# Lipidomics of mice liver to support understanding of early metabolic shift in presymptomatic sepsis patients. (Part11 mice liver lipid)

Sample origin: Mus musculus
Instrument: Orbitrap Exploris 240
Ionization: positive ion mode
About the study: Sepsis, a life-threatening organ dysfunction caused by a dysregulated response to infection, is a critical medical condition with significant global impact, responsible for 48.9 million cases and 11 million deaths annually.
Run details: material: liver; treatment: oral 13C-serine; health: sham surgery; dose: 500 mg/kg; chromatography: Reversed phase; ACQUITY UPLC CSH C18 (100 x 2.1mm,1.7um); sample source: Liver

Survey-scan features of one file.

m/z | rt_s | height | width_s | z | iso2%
772.585 | 507 | 5.3e6 | 10 | 1 | 14
834.600 | 507 | 2.5e6 | 10 | 1 | -
764.520 | 507 | 1.8e6 | 9 | 1 | -
283.206 | 509 | 2.1e6 | 13 | 1 | -
612.535 | 512 | 1.9e6 | 8 | 1 | -
782.569 | 515 | 2.9e6 | 3 | 1 | -
806.569 | 515 | 1.9e6 | 3 | 1 | -
768.590 | 519 | 2.5e6 | 12 | 1 | 14
772.585 | 528 | 9.6e6 | 11 | 1 | 14
782.569 | 528 | 2.3e6 | 3 | 1 | -
806.569 | 528 | 1.6e6 | 3 | 1 | -
766.538 | 528 | 2.6e6 | 11 | 1 | 22
794.606 | 530 | 3.1e6 | 14 | 1 | 12
724.528 | 538 | 6.4e6 | 10 | 1 | 12
810.601 | 540 | 7.9e6 | 10 | 1 | 15
758.570 | 540 | 4.1e6 | 3 | 1 | -
782.569 | 540 | 3.4e6 | 3 | 1 | -
806.569 | 540 | 2.6e6 | 3 | 1 | -
731.606 | 540 | 3.7e6 | 9 | 1 | 13
856.583 | 541 | 1.1e7 | 8 | 1 | -
744.590 | 541 | 1.8e6 | 9 | 1 | 12
872.556 | 542 | 2.8e6 | 8 | 1 | 27
834.600 | 542 | 2.0e8 | 9 | 1 | 18
202.078 | 542 | 2.6e6 | 9 | - | -
754.538 | 544 | 3.7e6 | 9 | 1 | -
756.550 | 546 | 2.3e6 | 10 | 1 | -
860.616 | 547 | 2.5e6 | 10 | 1 | 22
734.569 | 547 | 4.3e7 | 11 | 1 | 12
750.543 | 549 | 1.9e6 | 15 | - | -
810.601 | 561 | 6.5e6 | 11 | 1 | 17
703.470 | 565 | 3.6e6 | 9 | 1 | 19
688.499 | 565 | 2.1e6 | 9 | 1 | 10
710.572 | 565 | 2.3e6 | 10 | - | -
682.541 | 567 | 5.2e6 | 9 | 1 | -
764.598 | 567 | 1.5e6 | 10 | - | -
760.585 | 567 | 2.1e8 | 11 | 1 | 14
782.567 | 567 | 1.1e7 | 9 | 1 | 15
687.496 | 567 | 4.1e6 | 9 | - | -
798.541 | 567 | 2.2e6 | 9 | 1 | 20
818.279 | 570 | 1.5e7 | 9 | 1 | 63
610.184 | 572 | 3.6e6 | 9 | 1 | 45
560.502 | 577 | 5.7e6 | 7 | 1 | 13
611.608 | 577 | 1.9e6 | 9 | 1 | 12
538.519 | 578 | 8.7e6 | 9 | 1 | 10
520.509 | 578 | 5.4e6 | 9 | 1 | -
576.475 | 579 | 1.7e6 | 7 | 1 | 16
834.592 | 581 | 6.3e6 | 12 | - | -
203.086 | 582 | 1.7e6 | 9 | - | -
821.594 | 582 | 1.7e6 | 9 | 2 | -
894.555 | 582 | 1.8e6 | 12 | - | -
810.600 | 583 | 7.8e8 | 10 | 1 | 16
792.554 | 583 | 9.4e7 | 9 | 1 | 18
832.582 | 583 | 3.4e7 | 11 | 1 | -
848.556 | 583 | 9.0e6 | 11 | 1 | 22
202.078 | 583 | 7.2e6 | 10 | 1 | -
814.536 | 583 | 3.6e6 | 11 | - | -
789.610 | 583 | 2.1e6 | 11 | 1 | -
833.087 | 583 | 1.7e6 | 10 | - | -
786.601 | 584 | 5.1e7 | 11 | 1 | 16
815.537 | 586 | 2.0e6 | 10 | - | -
808.583 | 586 | 2.4e6 | 14 | 1 | -
836.616 | 588 | 1.4e7 | 10 | 1 | 17
894.186 | 589 | 6.9e6 | 9 | 1 | 75
834.219 | 589 | 2.8e6 | 9 | 1 | 69
922.217 | 590 | 1.7e6 | 8 | 1 | 76
768.554 | 605 | 3.5e6 | 9 | 1 | 17
786.696 | 606 | 4.1e6 | 10 | 1 | 13
786.676 | 606 | 2.5e6 | 10 | 1 | -
870.552 | 606 | 2.1e6 | 12 | 1 | 22
809.084 | 607 | 1.7e6 | 9 | 1 | -
786.600 | 608 | 5.3e8 | 10 | 1 | 14
808.582 | 608 | 2.8e7 | 10 | 1 | -
824.556 | 608 | 7.3e6 | 9 | 1 | 18
202.078 | 608 | 4.5e6 | 9 | - | -
876.570 | 608 | 1.8e6 | 10 | 1 | -
718.538 | 610 | 3.2e6 | 12 | 1 | -
812.615 | 611 | 7.9e6 | 14 | 1 | 15
658.540 | 613 | 4.1e6 | 10 | 1 | 13
663.496 | 613 | 3.1e6 | 8 | 1 | 14
679.470 | 613 | 2.8e6 | 8 | - | -
686.572 | 613 | 1.7e6 | 8 | 1 | 14
758.570 | 615 | 2.1e6 | 3 | 1 | -
782.568 | 615 | 1.5e6 | 3 | 1 | -
774.253 | 624 | 4.9e6 | 10 | 1 | 63
862.251 | 625 | 3.0e6 | 8 | 1 | 66
834.220 | 626 | 1.7e7 | 9 | 1 | 70
848.616 | 627 | 5.3e6 | 9 | 1 | -
790.535 | 628 | 8.6e6 | 12 | 1 | 16
806.505 | 628 | 2.3e6 | 11 | - | -
1027.321 | 629 | 5.5e6 | 11 | 1 | 53
768.554 | 629 | 2.1e8 | 10 | 1 | 16
1026.320 | 629 | 5.3e6 | 12 | - | -
1054.352 | 629 | 4.9e6 | 10 | 1 | 98
841.644 | 629 | 2.0e6 | 9 | 1 | 18
774.602 | 629 | 1.6e6 | 9 | 1 | -
1040.333 | 629 | 1.6e6 | 11 | 1 | 94
998.289 | 630 | 9.3e7 | 10 | 1 | 87
765.577 | 630 | 3.1e6 | 10 | 1 | -
744.553 | 630 | 2.9e6 | 12 | 1 | -
751.561 | 630 | 1.9e6 | 10 | - | -
663.454 | 630 | 7.0e7 | 8 | 1 | 11
680.480 | 631 | 4.8e7 | 8 | 1 | 12
764.575 | 632 | 5.9e6 | 10 | - | -
202.078 | 632 | 5.4e6 | 11 | 1 | -
1398.989 | 632 | 5.3e6 | 7 | 1 | 58
736.543 | 632 | 1.2e8 | 10 | 1 | 14
708.512 | 632 | 4.7e7 | 11 | 1 | 13
706.496 | 632 | 4.5e6 | 9 | 1 | -
1342.927 | 632 | 3.5e6 | 7 | 1 | 50
750.558 | 632 | 3.4e6 | 11 | - | -
722.527 | 633 | 2.1e7 | 11 | 1 | 14
685.436 | 633 | 1.1e7 | 10 | 1 | 13
794.570 | 633 | 3.5e6 | 12 | 1 | 18
701.410 | 634 | 8.2e6 | 10 | 1 | 16
758.570 | 654 | 4.0e6 | 3 | 1 | -
782.569 | 654 | 3.2e6 | 3 | 1 | -
806.569 | 654 | 2.9e6 | 3 | 1 | -
766.536 | 654 | 1.8e6 | 11 | 1 | -
639.496 | 654 | 1.7e6 | 9 | 1 | 12
655.470 | 654 | 1.5e6 | 8 | 1 | 13
784.583 | 654 | 1.5e6 | 3 | - | -
774.601 | 654 | 1.6e6 | 14 | 1 | 16
744.554 | 655 | 1.8e7 | 11 | 1 | 15
836.616 | 655 | 6.0e6 | 11 | 1 | 19
812.616 | 656 | 1.3e7 | 12 | 1 | 15
776.559 | 660 | 1.8e6 | 11 | 1 | 15
824.616 | 672 | 3.1e6 | 14 | - | -
758.570 | 672 | 2.8e6 | 3 | 1 | -
782.570 | 672 | 2.5e6 | 3 | 1 | -
806.569 | 672 | 2.4e6 | 3 | 1 | -
825.620 | 675 | 1.6e6 | 13 | 1 | 7
834.220 | 684 | 3.1e6 | 11 | 1 | 70
800.616 | 703 | 3.6e6 | 14 | 1 | 16
794.569 | 703 | 1.8e6 | 12 | 1 | 16
752.559 | 715 | 1.6e6 | 13 | 1 | 13
762.601 | 729 | 2.0e6 | 15 | 1 | -
684.203 | 735 | 4.3e6 | 11 | 1 | 49
811.669 | 751 | 1.6e6 | 13 | - | -
892.298 | 752 | 8.2e6 | 11 | 1 | 71
788.616 | 753 | 1.1e7 | 17 | 1 | 15
984.237 | 783 | 1.6e6 | 9 | - | -
615.496 | 787 | 2.0e6 | 5 | 1 | 10
610.541 | 787 | 1.9e6 | 5 | 1 | 10
774.253 | 789 | 4.9e6 | 5 | 1 | 56
667.176 | 789 | 1.8e6 | 5 | 1 | 51
203.086 | 791 | 2.1e6 | 4 | - | -
1072.307 | 791 | 1.9e8 | 4 | 1 | 100
202.078 | 791 | 1.2e7 | 4 | 1 | -
1128.370 | 791 | 1.2e7 | 4 | 1 | 97
1101.339 | 791 | 1.1e7 | 4 | 1 | 53
1100.338 | 791 | 9.6e6 | 4 | - | -
1115.351 | 791 | 4.0e6 | 4 | 1 | 50
746.570 | 791 | 3.5e6 | 5 | 1 | -
1114.348 | 791 | 3.4e6 | 5 | - | -
1095.235 | 791 | 1.5e6 | 3 | 1 | -
814.633 | 792 | 3.9e6 | 6 | 1 | 21
1012.267 | 792 | 1.5e6 | 3 | 1 | 87
984.236 | 793 | 4.2e6 | 8 | - | -
985.237 | 793 | 4.2e6 | 5 | 1 | 58
1040.301 | 793 | 3.6e6 | 4 | 1 | 68
614.551 | 793 | 2.9e6 | 5 | 1 | -
586.520 | 793 | 2.5e6 | 5 | 1 | -
848.272 | 793 | 1.1e7 | 4 | 1 | 66
636.556 | 793 | 6.4e6 | 5 | 1 | 13
641.512 | 793 | 5.7e6 | 5 | 1 | 12
285.221 | 793 | 3.8e6 | 6 | 1 | -
657.485 | 793 | 3.1e6 | 4 | 1 | 14
563.444 | 793 | 1.9e6 | 5 | 1 | -
523.451 | 793 | 1.8e6 | 5 | 1 | -
799.669 | 796 | 2.5e6 | 5 | 1 | -
536.613 | 797 | 3.3e6 | 4 | 1 | -
796.585 | 797 | 2.4e6 | 4 | 1 | -
773.653 | 798 | 1.7e6 | 5 | 1 | -
1044.203 | 804 | 2.0e6 | 5 | 1 | 93
984.237 | 809 | 7.4e6 | 4 | 1 | 85
1040.299 | 809 | 2.9e6 | 4 | 1 | 100
1012.267 | 809 | 2.0e6 | 4 | 1 | 83
548.504 | 812 | 2.3e6 | 7 | 1 | 8
924.270 | 812 | 5.4e6 | 4 | 1 | 82
525.488 | 812 | 2.0e6 | 4 | 1 | -
563.444 | 813 | 2.0e6 | 4 | 1 | -
966.317 | 814 | 3.0e7 | 3 | 1 | 79
568.530 | 814 | 1.7e6 | 4 | 1 | -
269.226 | 815 | 3.8e6 | 5 | 1 | -
982.258 | 815 | 2.9e6 | 3 | 1 | -
1134.254 | 815 | 1.6e6 | 9 | - | -
635.422 | 815 | 1.5e6 | 4 | 1 | -
722.528 | 815 | 1.6e6 | 65 | 1 | -
1147.327 | 817 | 1.9e8 | 3 | 1 | 66
1146.326 | 817 | 1.6e8 | 3 | - | -
813.684 | 817 | 7.1e7 | 4 | 1 | 18
1202.389 | 817 | 1.3e7 | 3 | 1 | 105
835.666 | 817 | 1.3e7 | 4 | 1 | 20
1174.356 | 817 | 9.2e6 | 3 | 1 | -
202.078 | 817 | 8.7e6 | 4 | 1 | -
1188.365 | 817 | 3.7e6 | 4 | 1 | 101
708.512 | 817 | 2.1e6 | 65 | 1 | -
203.086 | 817 | 1.9e6 | 4 | - | -
1168.256 | 817 | 1.6e6 | 3 | 1 | 70
851.640 | 817 | 1.6e6 | 3 | 1 | -
